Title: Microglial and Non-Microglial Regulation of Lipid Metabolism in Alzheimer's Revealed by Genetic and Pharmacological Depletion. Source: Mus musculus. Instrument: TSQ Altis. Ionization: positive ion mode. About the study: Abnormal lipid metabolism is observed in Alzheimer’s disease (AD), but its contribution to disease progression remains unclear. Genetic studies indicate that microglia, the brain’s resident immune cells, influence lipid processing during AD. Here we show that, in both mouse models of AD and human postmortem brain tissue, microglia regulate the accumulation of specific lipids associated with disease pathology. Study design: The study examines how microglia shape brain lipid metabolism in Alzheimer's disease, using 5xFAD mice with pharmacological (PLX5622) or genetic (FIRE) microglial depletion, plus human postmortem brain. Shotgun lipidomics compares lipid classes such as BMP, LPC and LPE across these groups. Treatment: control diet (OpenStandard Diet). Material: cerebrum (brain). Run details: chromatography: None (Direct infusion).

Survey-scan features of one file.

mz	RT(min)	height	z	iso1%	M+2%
664.8	5.91	2.2e5	-	-	-
924.4	5.92	3.1e5	-	-	-
639.0	5.92	2.9e5	-	-	-
654.8	5.92	2.9e5	-	-	-
983.1	5.92	2.5e5	-	-	-
977.5	5.92	2.5e5	-	-	-
703.0	5.92	2.2e5	-	-	-
965.0	5.92	2.0e5	-	-	-
666.5	5.92	2.0e5	-	-	-
717.1	5.93	3.1e5	-	-	-
950.5	5.93	3.0e5	-	-	-
881.9	5.93	2.9e5	-	-	-
619.3	5.93	2.4e5	-	-	-
612.9	5.93	2.0e5	-	-	-
715.2	5.95	2.9e5	-	-	-
876.2	5.95	2.9e5	-	-	-
954.3	5.95	2.8e5	-	-	-
967.7	5.95	2.7e5	-	-	-
875.2	5.95	2.5e5	-	-	-
649.0	5.95	2.5e5	-	-	-
985.7	5.95	2.4e5	-	-	-
995.5	5.95	2.4e5	-	-	-
634.5	5.95	2.3e5	-	-	-
923.8	5.95	2.2e5	-	-	-
660.3	5.95	2.1e5	-	-	-
661.8	5.96	2.9e5	-	-	-
960.7	5.96	2.6e5	-	-	-
917.4	5.96	2.4e5	-	-	-
617.8	5.96	2.2e5	-	-	-
956.2	5.96	1.9e5	-	-	-
670.5	5.97	2.9e5	-	-	-
964.5	5.97	2.9e5	-	-	-
962.1	5.97	2.6e5	-	-	-
938.1	5.97	2.5e5	-	-	-
935.7	5.99	2.7e5	-	-	-
967.3	5.99	2.6e5	-	-	-
922.8	5.99	2.5e5	-	-	-
658.3	5.99	1.9e5	-	-	-
936.1	6.00	2.6e5	-	-	-
895.0	6.00	2.5e5	-	-	-
979.7	6.00	2.5e5	-	-	-
666.8	6.00	2.4e5	-	-	-
637.1	6.00	2.3e5	-	-	-
991.8	6.00	2.2e5	-	-	-
981.2	6.00	1.8e5	-	-	-
607.9	6.00	1.5e5	-	-	-
867.1	6.01	2.8e5	-	-	-
605.0	6.01	2.5e5	-	-	-
891.1	6.01	2.4e5	-	-	-
977.2	6.01	1.6e5	-	-	-
678.3	6.03	2.9e5	-	-	-
951.0	6.03	2.4e5	-	-	-
604.1	6.03	2.3e5	-	-	-
607.4	6.03	2.2e5	-	-	-
660.1	6.03	2.1e5	-	-	-
663.8	6.03	2.0e5	-	-	-
971.4	6.04	3.0e5	-	-	-
953.4	6.04	2.8e5	-	-	-
975.7	6.04	2.8e5	-	-	-
891.9	6.04	2.7e5	-	-	-
641.6	6.04	2.3e5	-	-	-
610.1	6.04	2.0e5	-	-	-
984.1	6.04	1.6e5	-	-	-
966.6	6.05	2.9e5	1	85	-
939.7	6.05	2.7e5	-	-	-
616.5	6.05	2.7e5	-	-	-
975.1	6.05	2.5e5	-	-	-
618.7	6.05	2.3e5	-	-	-
628.9	6.05	1.8e5	-	-	-
714.5	6.07	2.9e5	-	-	-
908.2	6.07	2.7e5	-	-	-
657.6	6.07	2.6e5	-	-	-
933.9	6.07	2.3e5	-	-	-
942.0	6.07	2.0e5	-	-	-
642.0	6.07	1.9e5	-	-	-
665.3	6.08	1.9e5	-	-	-
633.3	6.09	3.2e5	1	65	-
889.0	6.09	2.9e5	-	-	-
716.8	6.09	2.9e5	-	-	-
926.1	6.09	2.9e5	-	-	-
608.9	6.09	2.1e5	-	-	-
602.8	6.09	1.8e5	-	-	-
932.3	6.11	3.0e5	1	93	-
976.7	6.11	3.0e5	-	-	-
945.7	6.11	2.9e5	-	-	-
924.9	6.11	2.8e5	-	-	-
978.8	6.11	2.8e5	-	-	-
961.1	6.11	2.7e5	-	-	-
887.3	6.11	2.7e5	-	-	-
960.3	6.11	2.4e5	-	-	-
868.0	6.11	2.4e5	-	-	-
891.6	6.12	3.2e5	-	-	-
922.4	6.12	3.1e5	1	83	-
720.1	6.12	3.0e5	-	-	-
930.8	6.12	2.9e5	-	-	-
931.6	6.12	2.8e5	-	-	-
943.2	6.12	2.7e5	-	-	-
972.4	6.12	2.6e5	-	-	-
993.4	6.12	2.6e5	-	-	-
686.1	6.12	2.4e5	-	-	-
907.0	6.12	2.4e5	-	-	-
649.9	6.12	2.0e5	-	-	-
605.8	6.12	1.8e5	-	-	-
963.6	6.13	2.8e5	1	89	-
985.2	6.13	2.6e5	-	-	-
978.2	6.13	2.5e5	-	-	-
927.0	6.13	2.5e5	-	-	-
643.2	6.13	2.4e5	-	-	-
639.8	6.13	2.0e5	-	-	-
608.4	6.13	1.8e5	-	-	-
618.3	6.13	1.7e5	-	-	-
874.9	6.15	3.0e5	1	88	-
969.3	6.15	2.7e5	-	-	-
917.1	6.15	2.6e5	-	-	-
617.3	6.15	2.5e5	-	-	-
975.9	6.15	2.4e5	-	-	-
939.5	6.15	2.3e5	-	-	-
959.6	6.16	2.8e5	-	-	-
639.5	6.16	2.7e5	-	-	-
944.2	6.16	2.5e5	-	-	-
660.5	6.16	2.4e5	-	-	-
664.5	6.16	2.1e5	-	-	-
704.8	6.17	3.0e5	-	-	-
903.7	6.17	3.0e5	-	-	-
729.1	6.17	2.9e5	-	-	-
966.9	6.17	2.8e5	-	-	-
637.4	6.17	2.8e5	-	-	-
714.6	6.17	2.8e5	-	-	-
947.0	6.17	2.7e5	-	-	-
990.7	6.17	2.7e5	1	94	-
677.8	6.17	2.7e5	-	-	-
998.1	6.17	2.6e5	-	-	-
638.4	6.17	2.5e5	-	-	-
656.5	6.17	2.4e5	-	-	-
616.2	6.17	2.3e5	-	-	-
995.2	6.17	2.2e5	-	-	-
971.8	6.19	2.9e5	-	-	-
652.6	6.19	2.9e5	-	-	-
979.3	6.19	2.9e5	-	-	-
998.7	6.19	2.9e5	-	-	-
894.2	6.19	2.8e5	-	-	-
672.2	6.19	2.6e5	-	-	-
655.9	6.19	1.8e5	-	-	-
636.0	6.19	1.7e5	-	-	-
973.2	6.20	2.8e5	-	-	-
956.3	6.20	2.5e5	-	-	-
611.2	6.20	2.2e5	-	-	-
642.5	6.20	1.8e5	-	-	-
729.6	6.21	3.0e5	-	-	-
615.7	6.21	2.9e5	-	-	-
620.8	6.21	2.9e5	-	-	-
997.2	6.21	2.8e5	-	-	-
657.3	6.21	2.6e5	-	-	-
986.1	6.21	2.5e5	1	89	-
606.4	6.21	2.1e5	-	-	-
636.7	6.21	1.9e5	-	-	-
977.8	6.21	1.9e5	-	-	-
919.8	6.23	3.0e5	-	-	-
663.4	6.23	2.7e5	1	50	-
961.6	6.23	2.6e5	-	-	-
994.6	6.23	2.6e5	1	84	-
979.7	6.23	2.6e5	-	-	-
921.8	6.23	2.6e5	1	91	-
941.9	6.23	2.5e5	-	-	-
633.7	6.23	2.3e5	-	-	-
641.1	6.23	2.3e5	-	-	-
892.8	6.23	2.2e5	-	-	-
676.7	6.23	1.9e5	-	-	-
962.4	6.24	3.1e5	-	-	-
953.8	6.24	3.1e5	-	-	-
954.7	6.24	3.0e5	-	-	-
605.4	6.24	3.0e5	-	-	-
992.0	6.24	2.9e5	-	-	-
951.5	6.24	2.9e5	-	-	-
976.1	6.24	2.8e5	-	-	-
981.6	6.24	2.7e5	-	-	-
668.3	6.24	2.7e5	-	-	-
659.7	6.24	2.7e5	-	-	-
968.3	6.24	2.7e5	-	-	-
957.1	6.24	2.5e5	-	-	-
996.3	6.24	2.4e5	-	-	-
644.6	6.24	2.4e5	-	-	-
602.0	6.24	2.3e5	-	-	-
983.1	6.24	2.3e5	-	-	-
648.0	6.24	2.3e5	-	-	-
922.1	6.24	2.2e5	-	-	-
626.4	6.24	2.2e5	-	-	-
611.7	6.24	2.1e5	-	-	-
617.8	6.24	2.1e5	-	-	-
937.3	6.25	2.8e5	-	-	-
912.9	6.25	2.8e5	-	-	-
627.5	6.25	2.5e5	-	-	-
622.1	6.25	2.4e5	-	-	-
635.2	6.25	2.4e5	-	-	-
959.0	6.25	2.3e5	-	-	-
953.0	6.25	2.3e5	-	-	-
670.9	6.25	1.9e5	-	-	-
685.3	6.25	1.7e5	-	-	-
704.2	6.27	2.8e5	-	-	-
615.1	6.27	2.6e5	-	-	-
606.7	6.27	2.5e5	1	57	-
650.2	6.27	2.1e5	-	-	-
727.0	6.27	2.0e5	-	-	-
613.9	6.27	1.3e5	-	-	-
658.7	6.28	1.7e5	-	-	-
870.0	6.31	7.1e4	-	-	-
825.0	6.31	6.4e4	-	-	-
911.0	6.31	4.7e4	-	-	-
821.1	6.32	1.7e5	-	-	-
927.8	6.32	5.0e4	-	-	-
930.0	6.32	3.7e4	-	-	-
747.7	6.33	2.2e5	-	-	-
868.2	6.33	6.9e4	-	-	-
634.9	6.33	6.5e4	-	-	-
646.0	6.33	5.4e4	-	-	-
991.6	6.35	8.7e4	-	-	-
880.3	6.35	8.2e4	-	-	-
853.8	6.35	6.0e4	-	-	-
991.1	6.35	4.9e4	-	-	-
955.5	6.36	1.5e5	-	-	-
956.5	6.36	1.5e5	-	-	-
612.3	6.36	1.1e5	-	-	-
914.4	6.36	1.1e5	-	-	-
913.5	6.36	7.9e4	-	-	-
967.4	6.36	6.7e4	-	-	-
988.1	6.36	6.6e4	-	-	-
978.9	6.36	6.1e4	-	-	-
982.1	6.37	6.1e4	-	-	-
643.8	6.39	5.9e4	-	-	-
748.2	6.40	3.0e5	-	-	-
749.5	6.40	2.4e5	-	-	-
876.1	6.40	1.0e5	-	-	-
632.0	6.40	8.5e4	-	-	-
863.9	6.40	7.3e4	-	-	-
994.2	6.40	4.9e4	1	97	-
635.3	6.41	1.3e5	-	-	-
656.5	6.41	1.2e5	-	-	-
639.3	6.41	1.1e5	-	-	-
918.2	6.41	8.6e4	-	-	-
869.1	6.41	8.4e4	-	-	-
936.4	6.41	7.1e4	-	-	-
602.2	6.41	6.8e4	-	-	-
988.9	6.41	6.7e4	-	-	-
671.7	6.41	5.3e4	-	-	-
987.0	6.41	4.5e4	-	-	-
906.0	6.41	4.3e4	-	-	-
691.4	6.43	2.5e5	-	-	-
624.3	6.43	1.5e5	-	-	-
617.4	6.43	1.3e5	-	-	-
992.4	6.43	8.9e4	-	-	-
947.2	6.43	8.9e4	-	-	-
705.1	6.43	8.3e4	-	-	-
912.1	6.43	8.0e4	-	-	-
977.0	6.43	7.4e4	-	-	-
935.2	6.43	6.1e4	-	-	-
973.5	6.43	5.4e4	-	-	-
608.3	6.44	3.1e5	-	-	-
917.3	6.44	7.8e4	-	-	-
684.9	6.44	5.7e4	-	-	-
923.5	6.45	1.9e5	-	-	-
822.2	6.45	1.8e5	-	-	-
720.6	6.45	1.6e5	-	-	-
923.0	6.45	9.2e4	1	58	-
906.9	6.45	8.2e4	-	-	-
887.1	6.45	8.1e4	-	-	-
985.3	6.45	5.5e4	-	-	-
955.2	6.45	5.4e4	-	-	-
718.6	6.47	1.2e5	-	-	-
634.3	6.47	1.0e5	-	-	-
896.8	6.47	1.0e5	-	-	-
633.4	6.47	9.9e4	-	-	-
614.9	6.47	7.9e4	-	-	-
941.0	6.47	7.6e4	-	-	-
926.8	6.47	7.4e4	-	-	-
936.7	6.47	6.7e4	-	-	-
944.0	6.47	6.5e4	-	-	-
678.0	6.47	5.3e4	-	-	-
727.5	6.48	3.2e5	-	-	-
604.5	6.48	2.0e5	-	-	-
726.1	6.48	1.8e5	-	-	-
929.8	6.48	1.6e5	-	-	-
882.0	6.48	1.1e5	-	-	-
713.0	6.48	9.7e4	-	-	-
998.9	6.48	9.2e4	-	-	-
998.0	6.48	9.0e4	-	-	-
623.1	6.48	9.0e4	-	-	-
953.4	6.48	5.7e4	-	-	-
728.9	6.48	4.3e4	-	-	-
892.2	6.49	1.9e5	1	45	-
751.7	6.49	1.5e5	-	-	-
626.4	6.49	1.5e5	-	-	-
825.8	6.49	1.1e5	-	-	-
655.0	6.49	9.3e4	-	-	-
607.9	6.49	7.7e4	-	-	-
960.1	6.49	6.7e4	1	70	-
903.3	6.49	6.6e4	-	-	-
631.4	6.51	2.9e5	-	-	-
612.4	6.51	2.6e5	-	-	-
611.5	6.51	1.3e5	-	-	-
823.8	6.51	1.3e5	-	-	-
616.3	6.51	1.2e5	-	-	-
745.8	6.51	1.1e5	-	-	-
901.3	6.51	1.1e5	-	-	-
943.2	6.51	7.4e4	-	-	-
648.2	6.51	6.1e4	-	-	-
943.6	6.52	1.7e5	-	-	-
643.4	6.52	1.4e5	1	63	-
642.4	6.52	1.4e5	-	-	-
934.2	6.52	1.0e5	-	-	-
619.0	6.52	6.9e4	-	-	-
708.0	6.52	6.0e4	-	-	-
996.3	6.52	5.7e4	-	-	-
911.0	6.52	5.1e4	-	-	-
910.1	6.52	4.9e4	-	-	-
670.4	6.53	2.0e5	1	55	-
661.4	6.53	1.3e5	-	-	-
672.1	6.53	1.1e5	-	-	-
873.4	6.53	8.5e4	-	-	-
878.2	6.53	8.4e4	-	-	-
865.0	6.53	8.2e4	-	-	-
660.7	6.53	6.4e4	-	-	-
909.0	6.53	4.3e4	-	-	-
758.7	6.55	3.1e5	-	-	-
672.7	6.55	1.5e5	-	-	-
666.4	6.55	1.2e5	-	-	-
667.5	6.55	1.1e5	-	-	-
706.0	6.55	1.0e5	-	-	-
658.6	6.55	8.3e4	-	-	-
951.3	6.55	6.2e4	-	-	-
649.8	6.55	6.2e4	-	-	-
720.3	6.56	1.9e5	-	-	-
852.6	6.56	1.9e5	-	-	-
636.2	6.56	1.3e5	-	-	-
625.2	6.56	1.1e5	-	-	-
933.5	6.56	1.1e5	-	-	-
640.1	6.56	8.9e4	-	-	-
657.0	6.56	7.4e4	-	-	-
972.1	6.56	5.9e4	-	-	-
688.4	6.57	2.2e5	-	-	-
629.3	6.57	1.0e5	-	-	-
731.9	6.57	9.7e4	-	-	-
628.8	6.57	8.8e4	-	-	-
956.5	6.57	8.4e4	-	-	-
982.9	6.57	6.5e4	-	-	-
991.0	6.57	5.9e4	-	-	-
981.4	6.57	5.6e4	-	-	-
692.0	6.59	1.3e5	-	-	-
858.7	6.59	1.1e5	-	-	-
869.2	6.59	8.7e4	1	83	-
702.2	6.59	7.2e4	-	-	-
667.0	6.59	4.8e4	-	-	-
875.5	6.60	2.6e5	-	-	-
684.5	6.60	2.1e5	1	65	-
874.6	6.60	2.0e5	-	-	-
620.3	6.60	1.5e5	-	-	-
625.0	6.60	1.4e5	-	-	-
618.3	6.60	1.4e5	-	-	-
619.2	6.60	1.2e5	-	-	-
976.6	6.60	8.0e4	-	-	-
974.9	6.60	7.7e4	-	-	-
616.1	6.60	7.6e4	-	-	-
639.1	6.60	7.6e4	-	-	-
949.3	6.60	7.4e4	-	-	-
987.6	6.60	7.1e4	1	96	-
966.7	6.60	6.3e4	1	87	-
649.5	6.61	2.0e5	-	-	-
650.4	6.61	1.7e5	-	-	-
963.4	6.61	1.4e5	-	-	-
969.6	6.61	1.3e5	1	70	-
883.0	6.61	9.7e4	-	-	-
729.0	6.61	6.9e4	-	-	-
664.8	6.61	6.4e4	-	-	-
604.9	6.61	6.3e4	-	-	-
894.5	6.63	2.9e5	-	-	-
716.5	6.63	2.2e5	-	-	-
612.3	6.63	1.9e5	-	-	-
938.6	6.63	1.5e5	-	-	-
718.2	6.63	1.5e5	-	-	-
885.4	6.63	1.2e5	-	-	-
707.0	6.63	9.7e4	-	-	-
986.0	6.63	8.3e4	-	-	-
645.4	6.63	7.7e4	-	-	-
942.7	6.63	7.5e4	-	-	-
601.7	6.63	7.4e4	-	-	-
637.8	6.63	5.8e4	-	-	-
641.9	6.63	5.2e4	-	-	-
963.0	6.63	5.2e4	1	84	-
624.5	6.64	2.7e5	-	-	-
688.8	6.64	2.0e5	-	-	-
623.3	6.64	1.7e5	-	-	-
933.0	6.64	1.0e5	1	58	-
665.3	6.64	8.9e4	-	-	-
914.0	6.64	8.5e4	-	-	-
661.9	6.64	8.4e4	-	-	-
931.0	6.64	7.6e4	-	-	-
954.6	6.64	6.1e4	1	84	-
989.1	6.64	5.4e4	-	-	-
996.3	6.64	5.1e4	-	-	-
610.7	6.64	5.0e4	-	-	-
945.5	6.65	2.2e5	1	60	-
